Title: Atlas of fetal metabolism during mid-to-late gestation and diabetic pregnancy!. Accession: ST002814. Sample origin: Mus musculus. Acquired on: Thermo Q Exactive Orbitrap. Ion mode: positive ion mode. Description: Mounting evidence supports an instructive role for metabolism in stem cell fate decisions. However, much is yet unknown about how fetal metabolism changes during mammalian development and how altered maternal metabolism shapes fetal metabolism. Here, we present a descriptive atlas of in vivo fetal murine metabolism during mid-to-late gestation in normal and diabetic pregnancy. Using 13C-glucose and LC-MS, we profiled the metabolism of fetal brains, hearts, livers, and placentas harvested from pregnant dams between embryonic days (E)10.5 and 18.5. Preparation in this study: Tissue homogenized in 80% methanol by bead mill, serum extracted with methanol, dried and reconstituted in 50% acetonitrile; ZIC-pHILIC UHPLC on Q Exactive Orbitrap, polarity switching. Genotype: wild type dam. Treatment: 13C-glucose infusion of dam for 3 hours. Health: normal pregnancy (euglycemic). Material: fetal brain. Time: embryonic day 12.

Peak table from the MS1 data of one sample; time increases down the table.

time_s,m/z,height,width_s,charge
320,174.0759,1.4e4,19,-
320,233.0417,1.3e4,25,-
320,155.1064,1.3e4,29,-
320,146.0268,1.2e4,25,-
323,455.1793,1.8e5,25,1
323,212.1773,1.3e5,28,-
323,192.0863,1.0e5,29,1
323,197.0530,6.6e4,25,-
323,158.0445,6.2e4,25,-
323,359.1835,5.9e4,25,-
323,188.1278,3.4e4,57,-
323,249.1086,3.3e4,25,-
323,348.1408,2.5e4,16,-
323,238.1278,2.3e4,35,-
323,104.0989,2.3e4,51,-
323,141.1132,2.1e4,38,-
323,282.0824,2.1e4,16,-
323,245.0893,1.9e4,25,-
323,198.1233,1.6e4,38,-
323,429.2441,1.5e4,16,-
323,100.0509,1.4e4,19,-
323,128.0705,1.4e4,29,-
323,150.1203,1.3e4,32,-
323,213.0645,1.0e4,22,-
326,222.0967,2.1e5,29,1
326,217.0677,1.8e5,29,1
326,216.0974,1.3e5,25,1
326,212.1115,9.6e4,25,-
326,247.1024,3.8e4,25,-
326,119.0921,3.2e4,26,-
326,339.1751,3.2e4,19,-
326,218.1134,3.1e4,22,-
326,142.0860,2.5e4,47,-
326,148.1166,2.2e4,19,-
326,244.1349,2.1e4,16,-
326,152.0373,2.1e4,16,-
326,174.9975,2.0e4,19,-
326,148.0772,1.8e4,22,-
326,74.0241,1.8e4,16,-
326,477.1606,1.8e4,32,-
326,330.1302,1.7e4,13,-
326,238.0739,1.7e4,16,-
326,150.1122,1.6e4,29,-
326,127.0501,1.6e4,22,-
326,113.0599,1.4e4,38,-
326,147.1013,1.4e4,35,-
329,212.1285,1.7e5,44,-
329,266.0739,1.5e5,29,1
329,224.1123,1.0e5,32,-
329,292.1495,8.0e4,19,-
329,212.1031,7.2e4,70,-
329,215.0937,6.5e4,48,-
329,312.1643,5.9e4,19,-
329,164.0665,4.2e4,79,-
329,277.0845,2.8e4,22,-
329,272.0885,2.7e4,13,-
329,206.1384,2.3e4,26,-
329,244.1172,2.2e4,54,-
329,148.0478,1.7e4,19,-
329,215.1022,1.6e4,35,-
329,399.3566,1.6e4,16,-
329,247.1281,1.6e4,19,-
329,435.2071,1.6e4,16,-
329,281.1124,1.2e4,19,-
333,212.0119,1.6e5,19,1
333,212.0840,1.4e5,38,-
333,356.2169,1.4e5,22,-
333,212.0630,1.3e5,29,-
333,400.1137,8.4e4,26,1
333,373.1705,4.2e4,16,-
333,155.0100,4.2e4,26,-
333,245.0760,3.5e4,22,-
333,122.0811,3.4e4,41,-
333,282.0478,3.3e4,32,-
333,104.0426,2.6e4,134,-
333,182.1020,2.4e4,26,-
333,187.0573,2.3e4,26,-
333,172.0365,2.2e4,19,-
333,164.0736,2.2e4,16,-
333,733.2524,2.1e4,16,-
333,243.9892,1.8e4,19,-
333,131.0832,1.7e4,13,-
333,734.5618,1.7e4,35,-
333,177.0865,1.7e4,16,-
333,262.0892,1.6e4,22,-
333,131.1065,1.4e4,22,-
333,216.0660,1.4e4,13,-
333,808.5801,1.4e4,25,-
333,151.0962,1.4e4,16,-
336,267.0580,2.2e5,26,1
336,341.1729,1.9e5,19,1
336,212.1051,1.2e5,70,-
336,212.0861,1.2e5,35,-
336,269.1348,9.8e4,16,-
336,352.1704,6.1e4,13,-
336,84.0813,5.4e4,22,-
336,395.1411,4.0e4,16,-
336,212.0536,3.9e4,48,-
336,188.0913,3.9e4,32,-
336,162.0498,3.8e4,22,-
336,244.1104,3.8e4,19,-
336,170.1161,3.4e4,16,-
336,212.0780,2.8e4,32,-
336,500.2950,2.8e4,19,-
336,196.0633,2.6e4,22,-
336,368.2166,2.5e4,13,-
336,304.1492,2.4e4,26,-
336,224.1851,1.8e4,48,-
336,252.1182,1.8e4,13,-
336,300.1907,1.6e4,16,-
336,226.0916,1.5e4,22,-
336,195.1215,1.4e4,38,-
339,212.0592,1.2e5,41,-
339,174.0383,1.0e5,29,-
339,257.0736,9.0e4,22,-
339,235.0918,5.6e4,22,-
339,244.1282,4.8e4,29,-
339,281.1348,4.8e4,22,-
339,255.1192,4.7e4,16,-
339,130.1250,4.4e4,19,-
339,130.0692,3.9e4,13,-
339,171.0892,3.8e4,29,-
339,195.0876,3.3e4,210,-
339,190.0121,3.2e4,29,-
339,130.0812,3.1e4,13,-
339,478.1453,2.7e4,19,-
339,154.0495,2.3e4,13,-
339,283.0318,2.1e4,16,-
339,373.1366,1.6e4,19,-
339,384.1780,1.4e4,13,-
339,269.1240,1.1e4,16,-
342,212.1751,1.2e5,54,-
342,166.0720,1.0e5,26,-
342,212.1248,7.0e4,16,-
342,216.1225,6.9e4,29,-
342,208.0811,6.5e4,22,-
342,786.1620,4.7e4,22,-
342,185.1645,4.5e4,29,-
342,167.0910,4.1e4,26,-
342,203.1022,3.6e4,48,-
342,170.1503,3.4e4,26,-
342,273.0476,3.2e4,16,-
342,124.0968,1.9e4,35,-
342,152.1278,1.6e4,38,-
345,359.1548,6.1e4,16,-
345,136.0213,5.0e4,207,-
345,350.1543,4.7e4,19,-
345,192.1226,3.4e4,22,-
345,113.0349,1.6e4,13,-
349,267.1191,2.0e5,19,-
349,203.1386,1.5e5,26,-
349,245.1487,5.6e4,26,-
349,217.1066,4.8e4,239,-
349,360.1212,4.0e4,29,-
349,193.1332,2.6e4,64,-
352,115.0504,1.9e5,26,-
352,217.1177,4.1e4,16,-
352,212.0734,3.5e4,57,-
352,212.1167,3.4e4,26,-
352,190.0495,2.9e4,61,-
352,165.1132,2.8e4,67,-
352,256.2627,2.3e4,61,-
355,248.1234,2.1e5,23,-
355,250.0503,2.0e5,140,-
355,117.0400,1.6e5,23,-
355,160.0341,1.3e5,26,-
355,279.1000,1.0e5,20,-
355,387.1418,1.0e5,20,-
355,253.1152,8.5e4,20,-
355,154.0261,7.2e4,26,-
355,152.0704,5.5e4,13,-
355,211.1048,4.5e4,16,-
355,294.0607,4.4e4,16,-
355,245.1237,3.7e4,23,-
355,256.0477,3.5e4,19,-
355,409.1236,3.4e4,23,-
355,207.1236,3.1e4,67,-
355,166.0972,2.1e4,61,-
355,70.0502,1.9e4,16,-
355,332.1844,1.9e4,64,-
355,227.1383,1.8e4,16,-
358,120.0840,2.2e5,23,-
358,354.2012,1.6e5,35,1
358,254.1229,1.1e5,20,-
358,226.0444,8.7e4,23,-
358,204.0625,7.7e4,16,-
358,147.0436,7.1e4,16,-
358,297.1437,6.7e4,16,-
358,371.1113,6.3e4,23,-
358,498.2787,5.8e4,23,-
358,343.2326,5.2e4,19,-
358,225.0865,4.8e4,20,-
358,731.2357,3.9e4,16,-
358,434.3330,2.2e4,23,-
358,97.9916,2.0e4,54,-
358,81.0452,1.7e4,26,-
362,116.0804,1.7e5,26,-
362,286.1750,1.1e5,35,-
362,309.1466,9.7e4,38,-
362,229.1541,7.1e4,26,-
362,284.0979,5.6e4,19,-
362,158.0921,5.2e4,13,-
362,327.1470,2.7e4,23,-
362,235.1171,2.6e4,64,-
365,330.1685,4.2e4,86,-
368,188.0347,1.8e5,19,-
368,116.0967,9.3e4,16,-
368,219.1333,8.4e4,48,-
368,162.1570,7.4e4,25,-
368,337.1592,4.3e4,29,-
371,160.1246,2.0e5,22,-
371,247.1283,1.0e5,25,-
371,386.0976,8.1e4,16,-
371,237.1956,3.6e4,284,-
374,161.1301,1.9e5,25,-
374,122.0454,1.5e5,25,-
374,122.1171,1.3e5,16,-
374,407.1093,1.0e5,19,-
374,213.0630,9.6e4,22,-
374,157.0969,9.3e4,45,-
374,160.1048,8.7e4,25,-
374,136.0613,6.5e4,41,-
374,111.0554,5.5e4,248,-
374,85.0258,2.4e4,22,-
377,222.0966,1.0e5,29,-
377,102.0915,7.3e4,22,-
377,390.1440,6.9e4,19,-
377,178.1070,5.4e4,19,-
377,146.1646,4.0e4,51,-
380,160.1603,1.3e5,25,-
380,181.0077,1.2e5,19,-
380,269.0387,1.1e5,16,-
380,144.1016,9.2e4,26,-
380,167.1538,7.2e4,32,-
380,123.0403,5.7e4,102,-
380,388.1375,5.3e4,22,-
380,122.0953,5.3e4,28,-
380,148.0423,4.8e4,26,-
380,85.0279,4.7e4,22,-
380,224.1125,4.5e4,26,-
380,329.0041,3.0e4,54,-
384,160.1844,2.0e5,22,-
384,199.0363,1.2e5,19,-
384,212.0822,1.0e5,45,-
384,175.0466,4.4e4,19,-
384,104.0426,4.0e4,32,-
384,408.1424,3.3e4,22,-
387,260.0734,9.7e4,29,-
387,252.1435,6.3e4,293,-
387,213.0154,4.8e4,29,-
387,90.0917,3.2e4,38,-
390,204.0775,1.8e5,23,-
390,228.0531,1.1e5,19,-
390,259.0920,7.2e4,16,-
390,274.1027,6.0e4,16,-
390,236.1494,5.5e4,26,-
390,224.0524,3.7e4,25,-
390,334.1389,3.4e4,23,-
390,204.0863,3.3e4,32,-
390,254.0688,3.0e4,13,-
390,83.0608,1.9e4,38,-
394,715.0622,1.8e5,13,-
394,220.0811,1.6e5,22,-
394,238.0916,1.1e5,35,-
394,256.1649,1.1e5,51,-
394,203.0522,6.3e4,13,-
394,308.0902,6.3e4,35,-
394,342.2014,6.1e4,19,-
394,228.1074,4.8e4,16,-
394,533.1935,4.7e4,16,-
394,104.0992,4.3e4,16,-
394,330.1287,4.2e4,16,-
394,225.0712,3.7e4,25,-
394,212.0772,3.6e4,16,-
394,104.0591,3.6e4,25,-
394,210.0605,3.5e4,19,-
394,190.0817,3.4e4,16,-
394,292.0347,2.9e4,13,-
394,360.0617,2.8e4,16,-
394,351.1574,2.6e4,13,-
394,401.2464,2.5e4,32,-
394,274.1754,2.1e4,28,-
394,231.1162,1.4e4,19,-
397,212.1774,2.2e5,41,-
397,713.0649,2.0e5,13,-
397,349.1166,2.0e5,22,1
397,711.0682,1.7e5,13,-
397,332.0743,1.1e5,22,-
397,192.0499,6.5e4,19,-
397,248.1122,3.7e4,19,-
397,106.0865,3.2e4,35,-
397,299.3048,3.1e4,35,-
397,118.1206,2.4e4,32,-
397,380.1904,2.1e4,32,-
397,192.0863,1.9e4,13,-
397,118.0999,1.7e4,22,-
397,334.0887,1.5e4,13,-
400,266.0297,1.7e5,19,-
400,204.0975,1.5e5,25,-
400,178.0707,4.6e4,22,-
400,261.0745,4.5e4,16,-
400,574.0930,3.9e4,16,-
400,100.0759,3.7e4,76,-
400,228.1226,3.7e4,32,-
400,212.1152,3.7e4,41,-
400,162.0759,3.0e4,25,-
400,401.1753,2.7e4,25,-
400,241.1286,2.7e4,16,-
400,200.1126,2.6e4,19,-
400,286.1137,2.6e4,19,-
400,124.0968,2.5e4,32,-
400,190.0495,2.1e4,28,-
400,220.0633,2.1e4,13,-
400,152.1278,1.8e4,29,-
400,206.1019,1.6e4,25,-
403,219.0971,1.7e5,29,-
403,212.1034,1.1e5,38,-
403,124.0870,1.1e5,166,-
403,176.1278,6.4e4,22,-
403,86.0605,6.1e4,63,-
403,288.0115,5.7e4,19,-
403,220.1005,4.5e4,25,-
403,314.0838,4.2e4,16,-
403,440.2046,3.6e4,35,-
403,477.1174,3.2e4,12,-
403,499.0988,2.6e4,16,-
403,345.1677,2.6e4,16,-
403,226.0373,2.4e4,16,-
403,187.1073,2.4e4,29,-
403,252.1071,2.2e4,19,-
403,191.1101,2.1e4,29,-
403,166.0972,1.9e4,32,-
403,761.5848,1.7e4,16,-
403,347.1103,1.7e4,12,-
403,323.0628,1.7e4,12,-
403,359.1833,1.4e4,12,-
406,212.1271,1.9e5,41,-
406,212.1052,1.8e5,35,-
406,212.1736,1.8e5,19,-
406,363.1056,1.4e5,12,-
406,164.0290,1.4e5,19,-
406,313.1235,1.2e5,16,-
406,205.1180,1.0e5,19,-
406,385.0875,8.8e4,12,-
406,384.1489,8.0e4,29,-
406,120.0714,8.0e4,12,-
406,503.2067,7.4e4,16,-
406,212.1083,6.7e4,25,-
406,310.1122,6.3e4,19,-
406,212.1368,5.6e4,35,-
406,265.1024,4.6e4,22,-
406,232.0215,4.1e4,12,-
406,164.0664,4.1e4,38,-
406,174.0758,4.0e4,16,-
406,274.0914,3.4e4,22,-
406,158.0810,3.3e4,38,-
406,423.1819,3.3e4,28,-
406,260.1712,3.1e4,19,-
406,422.1045,2.8e4,22,-
406,411.1600,2.8e4,12,-
406,211.0879,2.6e4,16,-
406,221.1040,2.6e4,25,-
406,102.0276,2.5e4,12,-
406,502.2743,2.2e4,16,-
406,193.1331,2.0e4,32,-
406,304.1494,1.9e4,12,-
406,141.1132,1.8e4,25,-
406,198.1119,1.8e4,25,-
406,302.1438,1.7e4,12,-
406,102.0660,1.7e4,12,-
406,174.1121,1.7e4,25,-
406,166.0858,1.4e4,25,-
409,406.1308,1.5e5,22,1
409,358.1962,1.3e5,19,1
409,213.0938,1.1e5,47,-
409,312.1156,8.5e4,16,-
409,198.0426,8.4e4,19,-
409,231.0970,7.5e4,29,-
409,181.0329,3.8e4,12,-
409,239.1230,3.7e4,12,-
409,189.0866,3.7e4,22,-
409,382.1993,3.6e4,25,-
409,209.0685,3.5e4,22,-
409,235.0798,3.4e4,28,-
409,236.0726,3.4e4,35,-
409,84.0449,3.2e4,19,-
409,176.0552,3.2e4,22,-
409,184.0365,2.9e4,16,-
409,234.0966,2.5e4,25,-
409,135.0665,2.5e4,29,-
409,186.1233,2.4e4,22,-
409,441.1534,1.8e4,12,-
412,90.0553,1.7e5,22,-
412,120.0620,1.6e5,19,-
412,219.0470,1.6e5,12,-
412,121.0626,1.1e5,19,-
412,360.1489,7.6e4,13,-
412,120.0600,7.4e4,19,-
412,161.0918,5.7e4,22,-
412,148.0601,5.3e4,35,-
